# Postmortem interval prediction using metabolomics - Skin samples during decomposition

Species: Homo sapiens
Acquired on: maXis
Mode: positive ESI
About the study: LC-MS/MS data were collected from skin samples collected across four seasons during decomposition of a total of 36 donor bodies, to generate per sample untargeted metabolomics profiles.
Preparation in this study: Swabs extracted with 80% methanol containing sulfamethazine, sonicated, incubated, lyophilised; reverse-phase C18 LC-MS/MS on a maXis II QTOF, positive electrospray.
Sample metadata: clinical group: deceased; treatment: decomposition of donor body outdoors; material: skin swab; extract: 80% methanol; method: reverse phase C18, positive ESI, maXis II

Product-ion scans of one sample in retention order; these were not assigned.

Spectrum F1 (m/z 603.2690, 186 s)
417.1685(6%); 416.1664(14%); 415.1622(100%); 263.0797(23%); 246.0688(4%)
245.0718(17%); 228.0633(5%); 227.0617(13%); 209.0545(6%); 181.0483(5%)

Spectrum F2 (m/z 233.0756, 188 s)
233.0752(100%); 179.0048(18%)

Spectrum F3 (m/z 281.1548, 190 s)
279.1532(35%); 278.3051(18%); 257.0224(28%); 245.2187(34%); 245.1740(39%)
245.1402(48%); 233.1544(27%); 223.1264(39%); 211.0746(22%); 205.0810(44%)
187.1209(41%); 182.0164(15%); 179.1492(21%); 147.0698(21%); 133.0686(52%)
107.0506(100%)

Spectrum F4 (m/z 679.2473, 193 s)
420.1041(5%); 396.1579(5%); 367.1371(6%); 366.1382(15%); 366.0974(12%)
365.1304(100%); 365.0508(7%); 357.2000(4%); 339.1140(5%); 338.1117(16%)
337.1034(43%); 337.0078(6%); 335.1810(12%); 333.1739(6%); 323.1927(5%)
263.1438(6%); 255.1347(5%); 181.0514(6%); 149.0719(4%); 141.0947(8%)
101.0604(5%); 93.0691(5%)

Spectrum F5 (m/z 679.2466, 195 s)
573.2877(7%); 525.2476(7%); 367.2188(6%); 367.1376(8%); 366.1354(34%)
365.1372(100%); 365.0313(6%); 346.1629(7%); 338.1096(18%); 337.1100(64%)
337.0846(34%); 337.0449(6%); 327.0804(5%); 315.1693(5%); 309.1714(7%)
299.1820(5%); 249.0692(5%); 233.1361(5%); 233.1028(9%); 198.1361(6%)
143.0843(5%); 121.0156(6%)

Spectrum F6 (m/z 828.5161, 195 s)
828.5136(100%); 811.5224(13%); 515.1808(12%); 483.2950(11%); 434.2660(10%)
423.2308(10%); 358.1683(11%); 316.1440(13%); 309.1919(10%); 285.1501(10%)
265.1451(10%); 239.0976(12%); 233.1362(10%); 195.1017(15%); 193.1255(11%)
179.1283(13%); 177.1185(18%); 175.1036(10%); 149.0957(15%); 138.0663(12%)
133.0897(17%); 93.0624(10%)

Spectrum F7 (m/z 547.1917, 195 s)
544.2296(5%); 439.0938(5%); 349.1100(5%); 344.0881(5%); 343.0978(11%)
339.1152(6%); 338.1129(25%); 337.1019(100%); 337.0514(11%); 336.9727(6%)
301.0959(4%); 299.2180(4%); 233.0696(23%); 199.0654(4%); 185.0813(13%)
182.0626(8%); 181.0466(38%); 161.1161(5%); 154.0605(5%); 136.0835(5%)

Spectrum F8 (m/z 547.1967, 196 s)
344.1122(8%); 343.0904(6%); 339.1095(6%); 338.1080(34%); 337.2207(4%)
337.1064(100%); 337.0145(7%); 283.0853(4%); 233.0815(14%); 185.0778(13%)
182.0513(8%); 181.0431(19%)

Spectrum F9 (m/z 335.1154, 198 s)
335.1137(16%); 333.1122(22%); 286.0610(41%); 285.0668(96%); 267.0593(100%)
259.1038(18%); 249.0432(20%); 241.0391(15%); 230.0779(31%); 225.0583(46%)
215.0240(31%); 207.0528(32%); 207.0323(27%); 197.0185(58%); 181.0404(24%)
178.9960(25%); 160.9846(40%); 150.0588(20%); 149.0656(32%); 149.0101(26%)
106.0311(22%); 105.0343(68%)

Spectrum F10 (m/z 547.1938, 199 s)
339.1142(4%); 338.1136(16%); 337.1051(100%); 233.0808(19%)

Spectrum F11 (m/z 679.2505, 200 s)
366.1416(17%); 365.1344(100%); 358.1639(5%); 338.1192(5%); 337.2039(5%)
337.1061(35%); 329.1052(5%); 327.1802(5%); 320.6707(6%); 311.1150(5%)
285.0435(6%); 282.1531(6%); 265.1615(6%); 237.1513(6%); 236.1256(6%)
186.1082(5%); 175.1096(5%); 173.1339(6%); 131.0488(5%); 91.0557(9%)
83.0218(5%); 81.0290(7%)

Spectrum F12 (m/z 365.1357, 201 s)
365.1392(100%); 363.2090(8%); 363.1365(6%); 349.1990(5%); 349.1606(4%)
347.1810(5%); 333.1805(5%); 329.1905(7%); 309.1809(4%); 299.0430(4%)
293.1328(5%); 291.1708(6%); 265.0872(4%); 251.1272(11%); 223.0997(4%)
221.1557(6%); 167.0776(5%); 151.0798(5%); 133.0898(6%); 125.0957(4%)
105.0258(5%); 89.0608(3%)

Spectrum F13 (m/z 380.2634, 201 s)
380.2611(91%); 361.1970(14%); 345.1589(12%); 307.1549(16%); 300.1126(21%)
293.2714(6%); 282.1910(28%); 274.1863(19%); 233.0858(12%); 193.1230(30%)
186.1021(16%); 160.0586(23%); 143.1263(21%); 142.1249(100%); 142.0841(12%)

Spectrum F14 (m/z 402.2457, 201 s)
402.2455(100%); 380.9483(5%); 368.2667(4%); 367.1186(4%); 365.2126(4%)
362.2350(6%); 350.1403(5%); 333.1451(5%); 320.0962(4%); 281.1851(4%)
262.1096(6%); 250.1451(8%); 243.1596(4%); 239.0557(4%); 233.0803(5%)
216.1034(4%); 209.0767(4%); 207.0904(4%); 178.9921(4%); 163.0780(11%)
149.0620(6%); 133.0695(6%)

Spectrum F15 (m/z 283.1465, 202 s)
283.1505(100%); 271.0701(11%); 268.1237(20%); 266.1508(15%); 265.2458(36%)
265.1400(23%); 247.2472(15%); 247.2205(19%); 247.1145(18%); 239.1328(23%)
231.1417(28%); 227.2120(18%); 221.1182(20%); 210.1926(13%); 197.0171(20%)
195.1271(15%); 175.1386(17%); 157.0940(14%); 153.1159(23%); 129.0984(16%)
127.0737(13%); 97.0992(24%)

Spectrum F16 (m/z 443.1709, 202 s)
427.2588(5%); 409.2323(6%); 399.0644(9%); 392.2403(8%); 391.1260(5%)
365.1811(5%); 297.0941(5%); 283.1420(7%); 279.0762(7%); 241.1466(9%)
234.0794(25%); 233.0797(100%); 232.1012(5%); 229.0820(6%); 227.1048(7%)
212.9853(5%); 200.0978(5%); 191.0337(9%); 181.0550(11%); 172.9795(9%)
161.1022(10%); 134.8994(8%)

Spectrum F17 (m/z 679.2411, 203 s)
499.1772(6%); 435.2392(7%); 367.1922(11%); 367.1541(8%); 366.1411(27%)
366.0615(6%); 365.1934(7%); 365.1302(100%); 365.0410(11%); 355.6761(6%)
338.0969(10%); 337.1640(6%); 337.1086(40%); 337.0757(19%); 336.9944(6%)
318.1344(5%); 308.1795(6%); 291.1531(5%); 195.1060(5%); 149.0977(5%)
137.0658(5%); 107.0537(7%)

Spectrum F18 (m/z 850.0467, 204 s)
850.0587(53%); 809.7944(10%); 809.0117(21%); 808.0004(100%); 807.9229(24%)
675.9728(20%); 675.8823(10%); 543.9586(10%); 407.1321(11%); 340.9305(10%)
335.1876(11%); 307.1680(11%); 292.1106(11%); 273.1295(10%); 253.1604(11%)
229.8970(13%); 227.9312(11%); 159.0673(13%); 157.0635(12%); 131.0779(10%)
109.0633(11%); 81.0329(12%)

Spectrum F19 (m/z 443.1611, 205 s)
432.1973(11%); 427.2419(10%); 419.2407(11%); 339.1084(12%); 329.1734(11%)
307.2246(11%); 252.1375(11%); 245.1207(12%); 235.1888(10%); 235.0744(18%)
234.0829(13%); 233.0768(100%); 233.0154(10%); 231.1009(10%); 231.0361(12%)
230.1752(8%); 229.1446(9%); 204.1336(12%); 197.0484(9%); 189.0247(8%)
163.1066(13%); 150.0655(14%)

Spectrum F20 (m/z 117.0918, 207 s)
117.0942(100%); 89.0386(17%)

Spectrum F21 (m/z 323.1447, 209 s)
321.1592(100%); 305.1273(32%); 303.1783(40%); 299.1926(34%); 285.1008(36%)
271.0629(58%); 265.2489(11%); 264.1248(28%); 263.0790(34%); 259.1770(42%)
250.1310(47%); 223.0685(57%); 219.0647(33%); 215.1212(53%); 183.0863(39%)
181.0246(35%); 165.0889(42%)

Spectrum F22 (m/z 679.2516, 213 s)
367.1255(5%); 366.1371(23%); 366.0673(5%); 365.1914(9%); 365.1371(100%)
363.1722(4%); 339.1165(4%); 338.1020(11%); 337.1030(43%); 173.1316(4%)

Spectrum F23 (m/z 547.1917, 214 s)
545.3330(11%); 544.3237(16%); 527.3196(5%); 510.3108(5%); 443.2526(4%)
385.1053(4%); 365.1516(5%); 338.1081(27%); 337.1042(100%); 336.9932(6%)
280.0899(5%); 276.0877(5%); 261.1023(5%); 233.0880(5%); 202.1048(10%)
201.1105(25%)

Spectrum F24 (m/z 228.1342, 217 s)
212.1037(11%); 211.0962(44%); 169.0926(16%); 153.0794(12%); 149.0555(30%)
149.0077(7%); 127.0779(20%); 123.0901(7%); 114.0311(11%); 98.9849(100%)
98.9697(21%); 92.0515(13%); 91.0523(8%)

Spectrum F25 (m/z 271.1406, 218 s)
271.1375(28%); 256.2777(14%); 255.1561(11%); 255.1245(20%); 253.1078(13%)
252.9064(17%); 229.2191(17%); 211.0914(33%); 190.9637(10%); 116.9922(28%)
105.0356(16%); 99.0469(13%); 98.9855(100%)

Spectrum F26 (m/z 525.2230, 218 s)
522.2896(6%); 496.1652(6%); 421.7251(4%); 349.1811(4%); 338.0428(4%)
337.0724(5%); 316.1274(8%); 316.0423(5%); 299.1378(5%); 297.1666(7%)
286.1522(5%); 259.0562(8%); 238.0489(5%); 213.1067(5%); 205.1421(4%)
199.1250(4%); 193.1133(6%); 156.1164(4%); 150.0621(22%); 149.0597(100%)
148.9672(4%); 105.0394(11%)

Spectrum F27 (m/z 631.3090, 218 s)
423.2267(12%); 422.2224(21%); 421.2056(48%); 419.2699(10%); 365.1247(10%)
338.1206(11%); 337.1186(12%); 325.1553(12%); 299.1990(10%); 287.1181(11%)
265.1024(12%); 237.1571(15%); 231.1403(14%); 211.0997(80%); 205.1276(12%)
205.0806(13%); 203.0923(10%); 177.0957(10%); 167.0695(12%); 161.0722(9%)
147.0832(11%); 98.9826(100%)

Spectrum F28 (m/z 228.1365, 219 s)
211.1044(55%); 209.1528(12%); 181.0941(8%); 169.1259(32%); 165.1533(14%)
149.0619(49%); 149.0405(14%); 139.1123(21%); 135.1194(16%); 106.0430(8%)
105.0658(15%); 105.0217(14%); 104.0830(12%); 98.9877(100%); 98.9434(12%)
97.0520(24%)

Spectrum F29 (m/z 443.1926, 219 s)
441.2246(15%); 441.1466(10%); 425.2177(9%); 375.1808(11%); 291.1929(13%)
277.1054(10%); 274.1988(14%); 265.2061(9%); 234.0666(13%); 234.0179(11%)
233.0802(100%); 233.0224(21%); 224.1227(11%); 209.1316(14%); 200.1378(17%)
183.0926(13%); 173.0874(10%); 159.0692(9%); 130.0865(9%); 115.0778(15%)
101.0628(11%); 98.9425(11%)

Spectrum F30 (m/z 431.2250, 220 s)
431.2234(100%); 428.2432(6%); 398.2319(7%); 396.2395(8%); 393.2715(10%)
377.2241(8%); 359.0928(8%); 323.1782(8%); 310.1605(6%); 263.1483(6%)
263.0294(6%); 240.1298(7%); 239.0571(7%); 233.0854(6%); 223.1761(7%)
222.1632(7%); 220.1080(7%); 178.1086(7%); 177.1125(9%); 133.0876(21%)
133.0584(9%); 123.0819(7%)

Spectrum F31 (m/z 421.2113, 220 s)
385.2418(7%); 337.1155(8%); 330.1701(7%); 309.1527(8%); 265.1808(9%)
240.1120(9%); 228.1837(10%); 211.1034(36%); 211.0626(7%); 205.0831(9%)
189.0573(7%); 182.1056(7%); 180.9756(7%); 173.1308(7%); 165.0568(9%)
151.0695(7%); 149.0683(8%); 149.0464(8%); 133.0900(11%); 124.9404(7%)
116.9780(10%); 98.9842(100%)

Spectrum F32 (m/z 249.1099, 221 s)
232.1078(70%); 225.0272(84%); 197.0165(46%); 161.1179(90%); 107.0521(100%)

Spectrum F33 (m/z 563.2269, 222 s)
561.2480(9%); 560.3346(10%); 494.2870(9%); 370.8316(7%); 366.1390(8%)
365.1333(15%); 365.0408(7%); 353.1234(12%); 352.1721(13%); 339.1168(9%)
338.1156(15%); 337.0996(100%); 335.0713(9%); 327.9545(7%); 321.2047(7%)
295.1619(6%); 273.1400(7%); 250.1040(7%); 249.1086(38%); 249.0667(8%)
249.0259(7%); 157.0889(9%)

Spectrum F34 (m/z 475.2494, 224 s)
475.2466(100%); 439.2052(10%); 437.2070(9%); 435.2035(8%); 431.1833(8%)
397.2098(9%); 384.0982(9%); 322.0481(9%); 303.1352(8%); 302.9859(9%)
265.0877(8%); 239.1432(10%); 221.1340(11%); 209.1521(8%); 177.1098(21%)
156.1000(10%); 133.0879(14%); 127.1150(11%); 107.0706(9%); 103.0772(8%)
90.0587(17%); 89.0629(13%)

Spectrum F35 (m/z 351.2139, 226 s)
351.2099(100%); 349.1962(10%); 349.1411(10%); 313.1064(4%); 301.1928(4%)
297.1283(5%); 288.1105(6%); 273.1872(6%); 255.1541(5%); 253.1460(5%)
253.1226(4%); 249.1047(5%); 237.0993(5%); 213.1166(5%); 211.1390(4%)
203.0569(6%); 198.8377(4%); 195.0971(5%); 193.1109(5%); 175.1121(6%)
154.0910(5%); 142.0624(6%)

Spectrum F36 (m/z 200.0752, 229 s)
183.1020(6%); 156.0251(6%); 156.0008(6%); 155.0142(100%); 154.9656(5%)
125.0177(8%); 113.0949(8%); 109.0591(6%); 107.0454(6%); 92.0587(9%)
91.0517(56%)

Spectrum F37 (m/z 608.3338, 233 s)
608.3349(100%); 606.2264(8%); 605.3763(7%); 569.2143(9%); 497.3257(7%)
400.2732(8%); 366.9888(8%); 360.2273(7%); 359.2330(9%); 338.1028(7%)
337.0999(11%); 332.0886(7%); 293.1621(11%); 275.1077(7%); 229.1267(12%)
225.0560(7%); 219.1140(7%); 177.0550(8%); 173.0513(7%); 163.0576(7%)
129.0652(7%); 109.0511(8%)

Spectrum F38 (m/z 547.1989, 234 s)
544.3521(5%); 526.9971(6%); 513.2822(5%); 498.2198(7%); 455.1644(6%)
359.2506(6%); 338.1004(21%); 337.1031(100%); 337.0229(7%); 319.2145(5%)
301.1324(5%); 277.0051(5%); 262.0948(5%); 261.1130(5%); 247.0433(5%)
241.0990(5%); 238.0996(6%); 235.1122(6%); 233.0739(11%); 233.0313(5%)
117.0580(6%); 107.0605(5%)

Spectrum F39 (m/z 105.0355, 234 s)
105.0727(17%); 105.0350(100%)

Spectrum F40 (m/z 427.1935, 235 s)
425.3141(36%); 425.2084(100%); 371.2006(24%); 351.2155(44%); 311.1702(27%)
294.1258(25%); 293.1402(32%); 279.1704(25%); 266.1494(25%); 246.0744(30%)
235.0632(24%); 221.1161(26%); 217.1227(37%); 199.1228(35%); 199.1030(29%)
167.0540(25%); 165.1104(26%); 164.1284(29%); 163.0710(31%); 97.0734(41%)
95.0464(27%); 93.0774(29%)

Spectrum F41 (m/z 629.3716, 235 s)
629.3760(23%); 627.3784(12%); 611.3728(27%); 523.3181(13%); 435.2635(14%)
347.2256(12%); 337.0861(13%); 337.0419(13%); 303.1663(17%); 301.0836(12%)
259.1590(39%); 235.1057(18%); 223.1555(12%); 216.1315(25%); 215.1266(100%)
215.0466(11%); 209.0833(12%); 183.1001(12%); 133.0857(19%); 131.0677(11%)
118.0860(12%); 113.0597(11%)

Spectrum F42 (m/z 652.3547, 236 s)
652.3548(16%); 338.1123(22%); 337.1038(100%)

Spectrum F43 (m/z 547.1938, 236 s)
532.3055(7%); 527.2828(9%); 512.3716(6%); 365.1350(8%); 364.2096(9%)
338.1073(43%); 338.0318(6%); 337.1024(100%); 325.2058(7%); 321.2058(9%)
308.0946(7%); 305.1371(6%); 289.0943(8%); 279.1560(6%); 261.1082(9%)
257.0722(7%); 236.0515(8%); 233.0810(33%); 203.1014(7%); 181.0746(7%)
165.0519(6%); 107.0865(8%)

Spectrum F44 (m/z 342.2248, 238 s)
342.2244(100%); 340.0725(1%); 307.2306(1%); 256.0547(1%); 221.1513(1%)
221.1053(1%); 208.1007(1%); 181.0526(1%); 179.1078(1%); 165.0914(1%)
164.0807(1%); 163.0743(15%); 162.9594(1%); 107.0822(1%); 105.0307(3%)

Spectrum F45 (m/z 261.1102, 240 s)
261.1089(100%); 216.0885(10%); 119.0815(10%)

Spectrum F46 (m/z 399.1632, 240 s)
382.1899(22%); 346.2374(18%); 293.1070(19%); 283.1719(19%); 268.1256(18%)
259.1450(18%); 256.1584(20%); 243.0076(18%); 235.1291(18%); 232.1258(16%)
227.0880(26%); 225.1337(17%); 212.1592(21%); 191.1380(18%); 167.1551(19%)
163.1045(19%); 149.0999(18%); 149.0607(100%); 149.0427(17%); 141.0848(26%)
97.0631(22%); 94.0698(17%)

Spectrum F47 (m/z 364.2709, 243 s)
364.2700(32%); 171.1548(13%); 170.1546(100%)

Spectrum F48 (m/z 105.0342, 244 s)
105.0709(14%); 105.0338(100%)

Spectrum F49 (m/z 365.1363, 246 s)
365.1308(100%); 363.2193(6%); 358.1072(5%); 347.1971(4%); 346.1480(6%)
342.9669(4%); 341.0737(5%); 328.2185(5%); 302.2267(4%); 301.2076(7%)
295.0703(6%); 288.1827(7%); 285.1604(4%); 285.0508(6%); 251.0864(5%)
215.0283(4%); 190.0516(8%); 179.0688(4%); 170.1559(19%); 169.1011(6%)
166.0464(4%); 95.0889(4%)

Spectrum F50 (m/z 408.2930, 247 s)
408.2937(16%); 389.2351(26%); 388.2403(49%); 315.0687(19%); 309.1113(19%)
282.1632(18%); 246.1463(17%); 246.1285(19%); 231.9740(17%); 223.1768(17%)
218.1427(23%); 217.1367(21%); 215.1236(16%); 198.1693(17%); 189.1009(16%)
170.1536(100%); 170.0822(17%); 163.0695(16%); 151.0682(16%); 137.0914(24%)
133.0872(19%); 125.0609(20%)

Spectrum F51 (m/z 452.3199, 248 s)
452.3228(60%); 172.1570(5%); 171.1571(9%); 170.1531(100%)

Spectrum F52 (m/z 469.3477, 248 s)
467.2155(11%); 453.3171(26%); 452.3165(55%); 452.1953(6%); 450.1974(8%)
415.2212(5%); 370.2021(9%); 326.1520(6%); 280.1575(6%); 267.2200(6%)
261.1085(100%); 233.0719(25%); 227.1273(10%); 213.1162(6%); 171.1580(17%)
170.1518(86%); 170.1209(12%); 170.1010(10%); 153.0900(6%); 133.0814(7%)
95.0803(5%); 85.0669(9%)

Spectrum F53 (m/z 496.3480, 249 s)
496.3466(42%); 261.1049(5%); 171.1577(12%); 170.1531(100%)

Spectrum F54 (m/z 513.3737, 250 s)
498.3560(6%); 497.3505(24%); 496.3462(86%); 387.2019(5%); 171.1581(9%)
170.1520(100%)

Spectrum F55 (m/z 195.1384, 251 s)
177.1291(68%); 159.0967(25%); 150.1401(48%); 149.1342(100%); 133.0955(44%)
131.0825(35%); 117.0750(34%); 111.0835(37%); 107.0874(28%); 94.0704(70%)
89.0630(32%)

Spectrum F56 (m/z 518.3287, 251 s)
518.3312(100%); 515.3754(15%); 480.4810(14%); 391.1884(14%); 368.3474(15%)
295.1832(16%); 289.1607(13%); 279.1347(14%); 275.1604(16%); 261.0502(13%)
259.0999(17%); 215.1286(15%); 207.0585(13%); 180.1017(22%); 177.1128(35%)
163.1093(17%); 135.0166(13%); 133.0773(14%); 117.0687(13%); 111.0761(13%)
109.1045(13%); 99.0820(16%)

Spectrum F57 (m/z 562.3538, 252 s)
562.3530(100%); 542.3926(4%); 527.3339(3%); 485.1644(4%); 366.2816(3%)
365.1371(4%); 353.2125(4%); 337.1138(8%); 337.0663(3%); 336.0788(3%)
325.1515(4%); 283.1813(6%); 252.1762(3%); 249.1521(4%); 237.0773(3%)
236.1923(3%); 233.1220(3%); 218.1079(3%); 198.1225(3%); 183.0998(3%)
149.0660(3%); 143.1024(3%)

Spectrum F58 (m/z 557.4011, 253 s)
541.3826(11%); 541.3345(10%); 540.6493(7%); 540.3673(43%); 540.3005(18%)
489.2342(7%); 442.9357(7%); 414.2638(10%); 401.2101(9%); 371.2080(9%)
346.1379(9%); 337.1039(11%); 276.1694(8%); 253.1052(7%); 184.0761(15%)
177.1100(8%); 171.1583(17%); 171.1288(9%); 170.1522(100%); 163.0954(8%)
155.1104(11%); 133.0863(7%)

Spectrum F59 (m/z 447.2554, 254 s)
447.2538(100%); 445.1797(9%); 429.2540(12%); 429.1220(10%); 386.1002(13%)
344.2029(10%); 321.1247(10%); 320.1090(11%); 287.0905(9%); 267.1444(9%)
245.0453(12%); 239.0761(9%); 237.1452(10%); 237.0673(14%); 233.0865(15%)
222.0611(11%); 193.0561(9%); 163.0767(9%); 153.0790(11%); 147.1167(10%)
135.0790(9%); 133.0928(9%)

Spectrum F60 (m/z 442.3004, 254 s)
442.2952(40%); 425.2534(23%); 405.2968(12%); 355.1433(12%); 345.1966(17%)
311.1837(11%); 285.0797(10%); 267.1529(10%); 265.1590(10%); 257.1778(14%)
249.1360(14%); 246.0539(11%); 241.1273(12%); 233.0732(100%); 211.1331(13%)
209.0457(12%); 177.0932(14%); 151.1154(19%); 143.1040(28%); 125.0946(13%)
123.0779(10%); 94.0655(17%)
